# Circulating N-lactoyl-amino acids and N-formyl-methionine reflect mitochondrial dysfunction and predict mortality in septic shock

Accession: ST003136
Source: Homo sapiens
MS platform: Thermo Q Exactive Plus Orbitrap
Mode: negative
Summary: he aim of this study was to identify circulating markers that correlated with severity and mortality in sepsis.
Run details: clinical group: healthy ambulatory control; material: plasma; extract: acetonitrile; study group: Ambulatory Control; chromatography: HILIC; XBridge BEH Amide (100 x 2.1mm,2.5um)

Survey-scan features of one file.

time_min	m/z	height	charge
1.45	199.170	2.1e7	-
1.45	146.025	9.1e6	-
1.45	197.155	7.0e6	1
1.45	129.056	4.9e6	-
1.45	223.170	3.5e6	-
1.45	144.046	3.2e6	1
1.45	132.868	2.1e6	-
1.45	297.244	2.0e6	1
1.45	223.798	1.8e6	-
1.45	211.170	1.7e6	-
1.45	121.030	1.3e6	1
1.45	221.801	1.3e6	-
1.45	295.228	1.2e6	1
1.45	134.865	1.1e6	-
1.45	299.259	1.1e6	1
1.45	269.212	9.7e5	1
1.45	221.155	9.2e5	-
1.47	115.040	5.8e6	1
1.47	195.139	3.3e6	1
1.47	112.986	2.6e6	-
1.47	155.874	1.0e6	-
1.49	171.139	1.6e7	1
1.49	864.576	2.3e6	1
1.49	421.224	1.5e6	1
1.49	271.228	1.1e6	1
1.51	293.176	1.3e7	1
1.51	157.087	9.9e6	1
1.51	137.024	7.0e6	1
1.51	183.139	5.8e6	1
1.51	193.123	3.2e6	1
1.51	840.576	2.9e6	1
1.51	473.349	2.1e6	1
1.51	593.479	1.7e6	1
1.51	595.495	1.7e6	1
1.51	241.181	1.6e6	1
1.51	838.561	9.9e5	1
1.53	748.529	2.0e6	1
1.53	746.514	1.8e6	1
1.53	722.514	1.7e6	1
1.53	842.591	1.4e6	1
1.53	239.165	1.4e6	1
1.53	762.508	1.3e6	1
1.53	750.544	1.1e6	1
1.55	169.123	6.0e6	1
1.55	816.577	5.1e6	1
1.55	155.071	2.1e6	1
1.55	283.109	1.4e6	1
1.55	844.607	1.3e6	1
1.57	157.123	4.8e6	1
1.59	187.134	4.6e6	1
1.59	185.118	4.5e6	1
1.59	124.991	3.7e6	1
1.59	213.150	2.8e6	1
1.59	148.040	2.7e6	1
1.59	215.165	2.1e6	1
1.59	167.035	1.5e6	-
1.61	165.092	2.0e7	1
1.61	143.108	1.6e7	1
1.61	167.108	2.8e6	1
1.61	183.103	1.6e6	1
1.61	107.050	1.5e6	-
1.61	885.550	1.4e6	1
1.61	151.040	1.3e6	-
1.61	201.150	1.0e6	-
1.61	202.051	9.7e5	-
1.63	182.046	1.8e6	1
1.63	498.290	9.1e5	1
1.65	129.056	1.1e8	1
1.65	159.103	3.0e6	1
1.67	177.040	1.2e6	-
1.69	141.092	1.8e6	1
1.69	146.966	1.1e6	-
1.71	582.379	9.9e6	1
1.71	602.347	2.1e6	1
1.71	565.363	1.6e6	1
1.73	580.363	7.4e6	1
1.73	563.347	1.1e6	1
1.75	554.347	2.4e7	1
1.75	578.347	1.3e7	1
1.75	537.331	4.1e6	1
1.75	561.331	2.1e6	1
1.75	87.009	1.5e6	-
1.75	524.278	1.1e6	1
1.77	255.631	1.3e6	2
1.77	557.321	1.1e6	1
1.77	480.309	1.0e6	1
1.79	500.279	1.3e6	1
1.81	90.019	2.8e6	-
1.83	129.031	3.4e6	1
1.83	476.278	2.6e6	1
1.85	87.009	2.7e6	1
1.87	90.019	2.8e6	-
1.93	254.982	3.0e6	1
1.93	222.992	2.0e6	1
1.97	115.040	2.1e7	1
2.03	391.286	1.3e6	1
2.03	165.056	1.2e6	1
2.05	151.040	2.4e6	1
2.05	180.842	2.3e6	-
2.05	140.919	2.0e6	-
2.05	142.917	1.9e6	1
2.07	72.993	1.1e6	-
2.09	78.919	1.9e7	-
2.11	182.825	1.0e6	-
2.13	178.844	2.5e6	-
2.13	180.842	2.5e6	-
2.17	80.917	2.2e7	-
2.17	72.993	1.9e6	1
2.17	100.004	1.4e6	1
2.19	78.919	1.9e7	-
2.19	101.025	1.2e6	-
2.21	121.029	1.3e6	1
2.23	211.072	3.7e6	1
2.23	230.977	1.1e6	1
2.25	80.917	2.2e7	-
2.27	151.051	6.9e6	1
2.29	101.025	2.7e6	1
2.29	107.051	1.9e6	-
2.31	578.347	4.5e6	1
2.31	537.331	1.7e6	1
2.33	554.347	9.9e6	1
2.33	167.083	1.1e6	1
2.37	267.124	4.8e6	1
2.37	131.071	4.1e6	1
2.37	141.017	3.1e6	-
2.39	476.279	1.9e6	1
2.39	174.056	1.4e6	1
2.39	500.279	9.5e5	1
2.45	141.017	3.2e6	-
2.51	75.009	2.5e6	-
2.53	155.002	1.2e6	-
2.55	115.040	4.8e6	1
2.55	165.042	3.3e6	1
2.55	255.631	1.9e6	2
2.55	204.067	1.4e6	1
2.57	87.009	4.6e6	-
2.57	90.019	4.4e6	-
2.57	116.929	2.4e6	-
2.57	218.031	1.3e6	1
2.59	143.035	7.8e6	1
2.59	161.046	6.6e6	1
2.59	75.009	5.4e6	1
2.59	94.981	5.0e6	-
2.59	103.004	2.9e6	1
2.59	172.958	2.7e6	-
2.59	119.017	1.5e6	1
2.59	127.999	1.0e6	1
2.61	419.135	2.6e6	1
2.61	232.029	1.9e6	1
2.63	448.307	7.3e6	1
2.63	553.248	3.8e6	1
2.65	90.019	3.8e7	1
2.65	87.009	3.5e7	1
2.65	197.068	2.9e6	1
2.65	149.028	1.1e6	1
2.72	117.056	3.5e7	1
2.76	293.055	1.2e6	1
2.92	133.051	5.2e6	1
2.92	141.017	3.4e6	-
2.96	83.025	1.2e6	-
3.09	141.017	4.3e6	1
3.13	92.928	1.4e6	-
3.19	135.031	5.0e6	1
3.21	279.039	9.0e7	1
3.21	191.020	2.3e7	1
3.21	129.019	1.7e7	1
3.21	134.895	3.5e6	-
3.21	85.030	1.4e6	1
3.21	111.020	1.3e6	1
3.21	188.035	1.3e6	1
3.21	150.887	1.0e6	-
3.23	92.928	8.4e6	-
3.23	214.028	2.1e6	1
3.23	221.030	1.6e6	1
3.23	238.049	1.5e6	1
3.23	177.023	1.2e6	1
3.23	152.884	1.1e6	-
3.23	294.993	1.1e6	1
3.23	136.892	1.0e6	-
3.25	178.051	5.2e7	1
3.25	112.052	3.9e7	1
3.25	94.925	5.7e6	-
3.25	267.109	2.6e6	1
3.25	117.019	2.0e6	1
3.25	134.061	1.3e6	-
3.25	268.801	9.9e5	-
3.25	255.135	9.3e5	1
3.27	89.025	2.1e6	-
3.27	96.970	1.5e6	-
3.27	441.096	9.4e5	1
3.27	263.064	9.1e5	-
3.29	243.064	2.2e7	1
3.29	239.093	1.6e7	1
3.29	148.028	1.5e7	1
3.29	161.009	1.1e6	1
3.31	181.051	1.0e7	1
3.31	162.842	1.4e6	-
3.31	181.000	1.4e6	1
3.31	164.840	1.3e6	-
3.31	176.039	9.4e5	-
3.33	134.895	2.6e6	-
3.35	92.928	7.9e6	-
3.41	281.055	7.4e6	1
3.45	157.037	3.9e6	1
3.55	89.025	2.8e6	-
3.57	405.120	7.8e6	1
3.57	309.102	1.2e6	1
3.59	198.954	1.0e6	-
3.63	263.628	1.0e6	2
3.65	241.120	1.1e6	1
3.67	263.104	9.7e7	1
3.67	145.062	3.8e6	1
3.67	299.080	2.6e6	1
3.67	72.943	9.4e5	-
3.69	103.040	7.7e6	1
3.69	283.082	5.2e6	1
3.69	102.020	2.7e6	1
3.69	116.035	1.0e6	1
3.71	124.991	3.8e7	1
3.71	106.059	2.8e7	1
3.71	218.092	6.2e6	1
3.71	89.025	5.2e6	1
3.71	92.035	3.7e6	-
3.71	221.111	3.3e6	-
3.71	215.073	2.8e6	-
3.71	75.009	2.8e6	1
3.71	403.103	1.8e6	1
3.71	300.040	1.8e6	1
3.71	144.067	1.4e6	1
3.71	217.096	1.4e6	-
3.71	255.233	1.1e6	1
3.71	85.005	9.6e5	-
3.71	142.051	9.3e5	1
3.73	101.025	6.3e6	1
3.73	94.925	4.8e6	-
3.73	167.046	2.9e6	1
3.73	151.026	2.4e6	1
3.73	73.030	1.1e6	-
3.77	194.046	5.1e6	1
3.77	464.302	2.7e6	1
3.79	92.928	1.2e7	-
3.79	345.156	5.0e6	1
3.81	216.981	5.5e6	1
3.81	225.025	2.9e6	-
3.83	94.925	8.1e6	-
3.83	134.895	5.7e6	-
3.83	162.842	2.7e6	-
3.83	164.840	2.7e6	-
3.83	136.892	1.7e6	-
3.83	96.922	1.5e6	-
3.83	166.835	1.1e6	-
3.85	92.928	1.1e7	-
3.85	246.992	1.4e6	1
3.85	96.970	1.1e6	-
3.85	229.048	9.0e5	1
3.87	201.054	1.1e7	1
3.87	269.051	1.2e6	-
3.90	133.051	3.1e6	1
3.90	165.077	2.0e6	1
3.92	117.056	2.1e6	1
3.92	225.063	9.7e5	1
3.94	129.019	2.4e6	1
4.02	300.040	1.2e6	1
4.04	129.019	2.0e6	-
4.04	155.010	1.1e6	1
4.04	111.020	1.0e6	-
4.06	203.083	3.3e7	1
4.06	261.041	2.6e6	1
4.06	241.027	2.5e6	2
4.06	216.981	1.4e6	-
4.06	165.019	9.9e5	-
4.08	87.045	1.0e6	-
4.10	190.052	3.2e7	1
4.10	193.062	2.2e7	-
4.10	187.042	1.1e7	1
4.10	189.056	7.9e6	1
4.10	264.089	5.3e6	1
4.10	261.079	3.8e6	1
4.10	186.045	2.9e6	1
4.10	182.066	1.7e6	-
4.10	87.009	1.4e6	-
4.10	224.022	1.0e6	-
4.10	260.082	9.2e5	1
4.12	92.035	5.3e8	1
4.12	89.025	3.4e8	1
4.12	164.072	4.6e7	1
4.12	223.082	1.7e7	1
4.12	105.047	1.5e7	1
4.12	199.038	1.4e7	1
4.12	192.066	5.5e6	1
4.12	215.033	4.1e6	1
4.12	163.061	3.5e6	1
4.12	360.077	2.0e6	1
4.12	256.103	2.0e6	-
4.12	204.048	1.8e6	1
4.12	90.019	1.7e6	-
4.12	357.067	1.6e6	1
4.12	428.157	1.5e6	-
4.12	253.093	1.4e6	1
4.12	185.076	1.3e6	-
4.12	263.092	1.2e6	1
4.12	207.058	1.2e6	-
4.12	328.140	1.2e6	1
4.12	179.056	1.0e6	-
4.12	174.037	1.0e6	-
4.14	103.040	4.3e7	1
4.14	204.068	4.3e6	1
4.16	201.058	3.1e6	1
4.16	206.074	2.6e6	-
4.16	203.064	2.0e6	-
4.16	203.071	1.1e6	-
4.20	92.035	1.5e8	-
4.22	105.047	5.8e6	-
4.24	130.087	1.1e8	1
4.24	189.040	2.0e7	1
4.28	130.051	7.0e6	1
4.28	135.068	2.0e6	-
4.28	88.041	1.9e6	-
4.28	269.055	1.2e6	1
4.30	141.017	6.5e6	-
4.32	243.062	1.4e7	1
4.36	183.016	2.1e7	1
4.36	218.103	1.8e6	1
4.36	140.010	1.0e6	-
4.40	119.035	1.7e7	1
4.40	165.005	1.7e6	1
4.42	149.045	2.5e6	1
4.42	142.051	9.9e5	1
4.44	130.087	6.5e7	1
4.44	141.017	7.0e6	-
4.44	131.091	4.4e6	1
4.46	128.072	2.3e6	1
4.46	151.061	1.3e6	-
4.50	141.017	7.3e6	-
4.52	151.061	6.2e6	1
4.52	256.059	2.4e6	1
4.52	187.038	1.9e6	1
4.52	144.067	1.9e6	1
4.52	133.051	1.3e6	1
4.54	116.035	9.1e6	1
4.54	74.025	1.4e6	-
4.56	148.044	1.2e7	-
4.56	75.009	3.0e6	1
4.56	77.021	9.9e5	-
4.58	144.030	3.2e6	1
4.58	126.020	2.1e6	1
4.60	151.007	3.0e6	1
4.62	255.088	1.0e6	1
4.64	328.107	2.0e6	1
4.66	92.035	5.0e6	-
4.66	176.093	2.2e6	1
4.66	154.062	2.1e6	1
4.66	202.109	1.4e6	1
4.66	103.004	1.1e6	-
4.76	468.171	1.3e6	1
4.76	222.135	1.1e6	1
4.78	182.032	1.2e8	1
4.78	180.067	2.4e7	1
4.78	139.026	1.3e7	1
4.78	165.005	1.3e7	1
4.78	96.021	2.5e6	1
4.78	183.029	2.0e6	1
4.78	365.071	1.1e6	1
4.80	141.017	6.4e6	-
4.80	387.053	4.3e6	1
4.80	592.074	1.3e6	1
4.86	89.025	4.3e6	-
4.86	199.969	3.8e6	1
4.86	329.029	1.6e6	-
4.88	116.072	1.1e8	1
4.88	146.046	9.9e6	1
4.88	103.004	1.3e6	-
4.88	83.025	1.3e6	-
4.88	146.082	1.3e6	1
4.90	128.035	5.3e7	1
4.90	249.022	3.8e6	1
4.90	129.039	2.8e6	1
4.90	79.957	1.1e6	-
4.92	271.004	3.9e6	1
4.92	169.062	2.5e6	1
4.92	126.003	2.4e6	-
4.92	281.067	1.1e6	1
4.94	105.019	4.2e6	-
4.94	255.087	1.4e6	1
5.00	105.019	2.0e7	1
5.00	89.025	7.0e6	-
5.02	141.017	1.0e7	-
5.02	103.004	2.6e6	-
5.02	87.009	1.3e6	-
5.02	128.072	1.2e6	-
5.03	114.056	6.5e7	1
5.03	71.014	5.8e6	-
5.03	163.025	5.5e6	-
5.03	123.048	4.4e6	1
5.03	196.059	2.5e6	1
5.03	180.034	2.2e6	1
5.03	210.088	1.4e6	-
5.03	285.083	1.2e6	1
5.03	360.097	1.0e6	-
5.03	291.103	1.0e6	-
